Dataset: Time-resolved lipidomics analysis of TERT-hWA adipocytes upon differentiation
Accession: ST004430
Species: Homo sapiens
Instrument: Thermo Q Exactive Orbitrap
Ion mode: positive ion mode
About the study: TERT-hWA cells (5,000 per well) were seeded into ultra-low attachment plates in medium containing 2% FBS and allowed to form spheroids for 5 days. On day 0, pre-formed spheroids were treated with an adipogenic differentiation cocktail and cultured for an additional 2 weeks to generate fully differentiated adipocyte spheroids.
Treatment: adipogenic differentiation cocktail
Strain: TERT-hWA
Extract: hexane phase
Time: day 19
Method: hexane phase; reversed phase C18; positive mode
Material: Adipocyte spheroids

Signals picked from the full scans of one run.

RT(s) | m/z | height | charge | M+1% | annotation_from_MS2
1181 | 867.6841 | 1.2e6 | - | - |
1181 | 865.7250 | 4.1e5 | 1 | 60 |
1184 | 922.7852 | 1.9e6 | 1 | 67 |
1184 | 927.7404 | 6.3e5 | 1 | 59 |
1189 | 834.7544 | 8.6e6 | 1 | 58 | TG 49:2, C52H96O6 [M+NH4]+
1189 | 839.7096 | 3.0e6 | 1 | 58 |
1192 | 903.7413 | 1.3e6 | 1 | 65 |
1192 | 855.6841 | 6.7e5 | 1 | 59 |
1192 | 566.8888 | 4.1e5 | - | - |
1192 | 919.7155 | 3.9e5 | 1 | 63 |
1194 | 896.7689 | 8.0e5 | 1 | 63 | C57H98O6 [M+NH4]+
1194 | 498.9014 | 6.1e5 | - | - |
1194 | 420.8850 | 5.8e5 | - | - |
1194 | 436.3422 | 5.3e5 | 1 | 31 |
1194 | 901.7259 | 4.0e5 | 1 | 55 |
1194 | 797.6644 | 3.4e5 | 1 | 54 |
1194 | 556.8601 | 3.0e5 | - | - |
1197 | 877.7256 | 1.9e6 | 1 | 62 |
1197 | 813.6947 | 1.5e6 | 1 | 55 |
1197 | 413.2662 | 1.4e6 | 1 | 28 |
1197 | 362.9261 | 1.2e6 | 1 | 7 |
1197 | 301.1410 | 9.3e5 | 1 | 18 |
1197 | 893.7004 | 5.6e5 | - | - |
1197 | 829.6685 | 3.5e5 | 1 | 52 |
1197 | 324.2168 | 3.4e5 | 1 | 19 |
1197 | 383.2039 | 3.0e5 | 1 | 20 |
1200 | 808.7394 | 3.4e6 | 1 | 56 |
1200 | 352.8974 | 5.8e5 | - | - |
1200 | 488.8726 | 4.2e5 | - | - |
1200 | 335.1251 | 4.0e5 | 1 | 21 |
1205 | 924.8006 | 3.0e6 | 1 | 66 | TG 56:6, C59H102O6 [M+NH4]+
1205 | 929.7563 | 9.3e5 | 1 | 70 | C59H102NaO6+
1205 | 492.4051 | 3.0e5 | 1 | 33 |
1208 | 879.7404 | 1.5e7 | 1 | 60 |
1208 | 902.8158 | 3.6e6 | 1 | 60 |
1208 | 895.7144 | 3.3e6 | 1 | 57 |
1208 | 958.8795 | 7.1e5 | 1 | 66 |
1208 | 888.8008 | 5.7e5 | - | - |
1208 | 947.7283 | 4.5e5 | 1 | 57 |
1208 | 944.8637 | 4.3e5 | 1 | 61 |
1208 | 874.8749 | 3.8e5 | 1 | 63 |
1208 | 930.8482 | 3.3e5 | 1 | 70 |
1210 | 874.7853 | 6.1e7 | 1 | 61 |
1210 | 898.7848 | 3.9e6 | 1 | 63 |
1210 | 782.7240 | 4.2e5 | 1 | 49 | TG 45:0, C48H92O6 [M+NH4]+
1210 | 905.7528 | 4.0e5 | - | - |
1210 | 886.7846 | 3.7e5 | 1 | 57 |
1216 | 869.6976 | 4.1e6 | 1 | 60 |
1216 | 900.7995 | 3.0e6 | 1 | 61 |
1219 | 853.7239 | 3.1e7 | 1 | 61 | C53H98O6 [M+Na]+
1219 | 932.8632 | 3.5e6 | 1 | 63 |
1219 | 921.7114 | 2.4e6 | 1 | 70 |
1219 | 918.8477 | 2.0e6 | 1 | 68 |
1219 | 848.8804 | 1.4e6 | - | - |
1219 | 890.8172 | 9.6e5 | 1 | 63 |
1219 | 848.6377 | 8.8e5 | 1 | 63 |
1219 | 911.6817 | 6.6e5 | 1 | 64 |
1219 | 989.6999 | 5.9e5 | 1 | 69 |
1219 | 1057.6891 | 4.9e5 | 1 | 53 |
1219 | 848.6144 | 4.1e5 | - | - |
1219 | 938.7046 | 3.7e5 | 1 | 47 |
1219 | 848.5904 | 3.5e5 | 3 | 119 |
1221 | 848.7706 | 6.2e8 | 1 | 59 | TG 50:2, C53H98O6 [M+NH4]+
1221 | 575.5034 | 1.9e6 | 1 | 40 |
1221 | 904.8293 | 1.5e6 | 1 | 70 |
1221 | 577.5193 | 1.4e6 | 1 | 39 |
1221 | 831.7451 | 6.8e5 | 1 | 69 | C53H99O6+
1221 | 849.0490 | 5.9e5 | - | - |
1221 | 964.8543 | 4.2e5 | 1 | 65 |
1224 | 361.2224 | 3.6e5 | - | - |
1226 | 829.7985 | 1.1e7 | 1 | 57 |
1226 | 828.7926 | 6.9e5 | - | - |
1229 | 822.4904 | 3.2e5 | 1 | 60 |
1232 | 822.7554 | 4.6e8 | 1 | 57 | TG 48:1, C51H96O6 [M+NH4]+
1232 | 549.4881 | 4.3e6 | 1 | 39 | C35H66O5 [M+H-H2O]+
1232 | 906.8478 | 2.8e6 | 1 | 64 |
1232 | 895.6953 | 1.9e6 | 1 | 56 |
1232 | 892.8318 | 1.6e6 | 1 | 58 |
1232 | 551.5046 | 1.1e6 | 1 | 45 |
1232 | 879.8130 | 7.6e5 | - | - |
1232 | 805.7273 | 6.8e5 | 1 | 74 |
1232 | 885.6663 | 5.9e5 | 1 | 48 |
1232 | 963.6822 | 4.9e5 | 1 | 54 |
1235 | 827.7094 | 2.4e7 | 1 | 57 | C51H96O6 [M+Na]+
1235 | 843.6833 | 3.0e6 | 1 | 58 |
1235 | 822.8202 | 1.7e6 | 1 | 54 |
1235 | 822.8828 | 5.0e5 | - | - |
1235 | 1031.6735 | 3.7e5 | 1 | 69 |
1237 | 938.8369 | 3.6e5 | 1 | 74 |
1240 | 888.8002 | 9.3e5 | 1 | 67 | TG 53:3, C56H102O6 [M+NH4]+
1240 | 523.4722 | 7.0e5 | 1 | 33 | C33H64O5 [M+H-H2O]+
1243 | 796.7394 | 4.7e7 | 1 | 54 | TG 46:0, C49H94O6 [M+NH4]+
1243 | 836.7696 | 3.3e6 | 1 | 57 | TG 49:1, C52H98O6 [M+NH4]+
1243 | 880.8301 | 5.1e5 | 1 | 69 |
1243 | 866.8154 | 3.1e5 | 1 | 55 |
1245 | 801.6946 | 6.0e6 | 1 | 58 | C49H94NaO6+
1248 | 817.6689 | 9.3e5 | 1 | 56 |
1248 | 806.7611 | 3.6e5 | 1 | 58 |
1251 | 862.7850 | 4.6e6 | 1 | 61 |
1251 | 926.8162 | 1.3e6 | 1 | 66 | TG 56:5, C59H104O6 [M+NH4]+
1251 | 931.7724 | 3.5e5 | 1 | 62 |
1253 | 867.7405 | 1.1e6 | 1 | 61 |
1253 | 810.7549 | 7.5e5 | 1 | 55 |
1259 | 905.7568 | 6.2e5 | 1 | 61 |
1261 | 436.3421 | 4.9e5 | - | - | C26H46NO4+
1261 | 556.8607 | 3.3e5 | - | - |
1264 | 362.9266 | 1.2e6 | - | - |
1264 | 841.7257 | 1.2e6 | 1 | 54 | C52H98O6 [M+Na]+
1264 | 825.6951 | 1.1e6 | 1 | 59 |
1264 | 301.1409 | 1.1e6 | 1 | 17 |
1264 | 799.6794 | 4.4e5 | 1 | 49 |
1264 | 566.8895 | 4.2e5 | - | - |
1267 | 907.7718 | 4.1e6 | 1 | 62 | C57H104O6 [M+Na]+
1267 | 413.2662 | 1.4e6 | 1 | 25 |
1267 | 923.7462 | 9.3e5 | 1 | 62 |
1267 | 335.1251 | 4.1e5 | 1 | 22 |
1267 | 324.2168 | 3.1e5 | - | - |
1269 | 902.8162 | 1.0e7 | 1 | 64 | TG 54:3, C57H104O6 [M+NH4]+
1269 | 930.8469 | 6.3e5 | 1 | 61 |
1275 | 928.8316 | 4.2e5 | - | - | C59H106O6 [M+NH4]+
1277 | 354.2853 | 5.2e5 | - | - | C17H40NO6+
1280 | 876.8017 | 1.8e8 | 1 | 60 | TG 52:2, C55H102O6 [M+NH4]+
1280 | 881.7554 | 2.4e7 | 1 | 62 | C55H102O6 [M+Na]+
1280 | 904.8295 | 6.7e6 | 1 | 59 |
1280 | 897.7292 | 3.9e6 | 1 | 58 |
1280 | 960.8945 | 1.8e6 | 1 | 64 |
1280 | 949.7432 | 9.9e5 | 1 | 63 |
1280 | 946.8792 | 9.3e5 | 1 | 70 |
1280 | 932.8626 | 7.8e5 | 1 | 69 |
1280 | 918.8481 | 5.9e5 | 1 | 62 |
1280 | 603.5346 | 4.4e5 | 1 | 47 | C39H71O4+
1280 | 1017.7324 | 3.1e5 | 1 | 66 |
1283 | 876.7134 | 1.3e6 | 1 | 50 |
1283 | 876.7309 | 1.1e6 | 1 | 53 |
1283 | 890.8153 | 1.1e6 | 1 | 60 | TG 53:2, C56H104O6 [M+NH4]+
1283 | 876.6871 | 4.7e5 | 1 | 67 |
1283 | 939.7135 | 3.5e5 | 1 | 68 |
1293 | 850.7866 | 2.0e8 | 1 | 58 |
1293 | 934.8788 | 1.8e6 | 1 | 68 |
1293 | 577.5191 | 1.6e6 | 1 | 41 | C37H69O4+
1293 | 923.7275 | 1.1e6 | 1 | 61 |
1293 | 920.8640 | 9.7e5 | 1 | 61 |
1293 | 907.8464 | 5.7e5 | - | - |
1293 | 833.7601 | 3.1e5 | - | - |
1296 | 855.7406 | 2.3e7 | 1 | 58 |
1296 | 892.8310 | 6.5e5 | 1 | 57 | C56H110NO6+
1296 | 913.6995 | 3.6e5 | 1 | 53 |
1296 | 881.8249 | 3.2e5 | - | - |
1299 | 871.7143 | 3.5e6 | 1 | 53 |
1299 | 929.8355 | 3.2e5 | - | - |
1301 | 864.8006 | 1.4e6 | 1 | 60 | TG 51:1, C54H102O6 [M+NH4]+
1307 | 551.5035 | 6.3e5 | 1 | 39 |
1307 | 908.8628 | 4.7e5 | 1 | 64 |
1309 | 824.7711 | 3.5e7 | 1 | 56 |
1309 | 829.7260 | 9.6e6 | 1 | 57 |
1309 | 845.7000 | 1.7e6 | 1 | 55 |
1315 | 838.7863 | 5.4e5 | 1 | 55 | TG 49:0, C52H100O6 [M+NH4]+
1323 | 930.8493 | 7.9e5 | 1 | 70 |
1323 | 935.8048 | 4.3e5 | 1 | 61 |
1334 | 925.7635 | 3.8e5 | 1 | 62 |
1336 | 909.7890 | 2.1e6 | 1 | 64 | C57H106O6 [M+Na]+
1336 | 932.8611 | 3.1e5 | 1 | 53 |
1339 | 904.8337 | 4.7e6 | 1 | 65 | TG 54:2, C57H106O6 [M+NH4]+
1339 | 430.9143 | 1.0e6 | - | - |
1339 | 488.8733 | 4.9e5 | - | - |
1342 | 369.3520 | 6.5e6 | 1 | 28 |
1342 | 675.6789 | 1.2e6 | 1 | 50 |
1342 | 498.9020 | 6.6e5 | - | - |
1342 | 680.6343 | 6.4e5 | 1 | 46 |
1355 | 878.8184 | 1.2e7 | 1 | 61 | TG 52:1, C55H104O6 [M+NH4]+
1355 | 883.7734 | 6.2e6 | 1 | 60 | C55H104O6 [M+Na]+
1355 | 899.7475 | 1.2e6 | 1 | 57 |
1355 | 907.8496 | 3.7e5 | - | - |
1372 | 852.8027 | 2.9e6 | 1 | 56 |
1372 | 857.7581 | 1.7e6 | 1 | 59 |
1372 | 873.7323 | 3.8e5 | 1 | 60 |
1377 | 958.8817 | 3.1e5 | 1 | 75 |
1388 | 932.8659 | 7.9e5 | 1 | 66 | TG 56:2, C59H110O6 [M+NH4]+
1388 | 937.8213 | 5.8e5 | 1 | 64 | C59H110O6 [M+Na]+
1413 | 906.8507 | 5.1e5 | 1 | 66 | TG 54:1, C57H108O6 [M+NH4]+
1413 | 911.8050 | 3.8e5 | 1 | 64 |
1440 | 960.8969 | 4.7e5 | 1 | 65 | TG 58:2, C61H114O6 [M+NH4]+
1440 | 965.8523 | 3.4e5 | 1 | 74 | C61H114O6 [M+Na]+
1462 | 429.2409 | 3.3e5 | - | - |
1464 | 934.8811 | 3.5e5 | 1 | 63 | TG 56:1, C59H112O6 [M+NH4]+
1507 | 569.4341 | 5.8e5 | - | - |
1616 | 314.1470 | 5.0e5 | - | - |
1619 | 550.5113 | 3.1e5 | - | - |
1627 | 526.3623 | 7.7e5 | - | - |
1629 | 371.3160 | 6.2e5 | - | - | C22H43O4+
1632 | 391.2847 | 6.1e6 | - | - |
1632 | 548.5047 | 3.8e6 | 1 | 40 | C35H66NO3+
1635 | 351.2435 | 7.4e5 | 3 | 70 |
1635 | 283.2634 | 3.7e5 | - | - | C18H35O2+
1637 | 526.8640 | 4.8e5 | - | - |
1640 | 384.7725 | 5.4e5 | - | - |
1648 | 287.2220 | 4.7e5 | - | - |
1648 | 545.3400 | 4.2e5 | 1 | 39 |
1650 | 327.0783 | 9.0e5 | - | - |
1653 | 313.1437 | 2.2e6 | - | - | C19H20O4 [M+H]+
